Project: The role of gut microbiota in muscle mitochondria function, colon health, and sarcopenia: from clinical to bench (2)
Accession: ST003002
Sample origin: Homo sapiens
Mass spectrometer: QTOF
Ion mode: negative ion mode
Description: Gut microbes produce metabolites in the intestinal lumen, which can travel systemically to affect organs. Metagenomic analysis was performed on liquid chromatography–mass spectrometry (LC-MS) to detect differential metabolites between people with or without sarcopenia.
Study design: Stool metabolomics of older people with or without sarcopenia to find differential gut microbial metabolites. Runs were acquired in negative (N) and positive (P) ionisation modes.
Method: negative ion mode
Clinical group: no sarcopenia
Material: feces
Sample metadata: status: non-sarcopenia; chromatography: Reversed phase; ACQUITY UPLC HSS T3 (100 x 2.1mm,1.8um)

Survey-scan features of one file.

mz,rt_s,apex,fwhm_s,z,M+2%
201.906,534,3.7e2,29,-,-
512.320,535,5.7e2,2,-,-
471.346,536,1.1e3,3,1,-
455.246,537,3.6e2,5,-,-
498.343,539,5.6e2,4,-,-
255.196,539,5.5e2,41,-,-
243.196,540,6.4e2,4,-,-
521.260,541,6.1e2,4,-,-
373.204,541,4.3e2,9,-,-
536.206,541,1.1e3,4,1,-
258.215,542,2.5e2,6,-,-
770.861,543,3.2e2,3,-,-
199.170,543,1.6e3,33,-,-
141.017,544,9.9e2,49,-,-
269.212,544,9.7e2,4,-,-
160.935,544,3.7e2,28,-,-
241.793,545,3.1e2,6,-,-
429.295,545,9.2e2,7,-,-
204.970,545,4.1e2,8,-,-
478.165,546,3.8e2,2,-,-
507.366,546,3.3e2,4,-,-
411.266,547,4.6e2,3,-,-
471.345,547,5.3e2,4,-,-
101.925,547,3.8e2,29,-,-
983.989,547,2.8e2,10,-,-
457.291,548,4.3e2,4,-,-
751.585,548,4.1e2,2,-,-
82.954,548,3.5e2,32,-,-
213.186,550,8.6e2,11,-,-
549.287,550,3.4e2,7,-,-
293.211,551,3.7e2,5,-,-
333.278,552,3.0e2,6,-,-
160.936,552,3.0e2,6,-,-
197.905,552,2.8e2,4,-,-
455.315,554,1.6e3,3,1,-
373.273,554,4.5e2,2,-,-
146.966,555,1.1e3,73,-,-
313.238,555,8.7e2,4,-,-
433.248,555,5.8e2,5,-,-
471.277,555,4.1e2,4,-,-
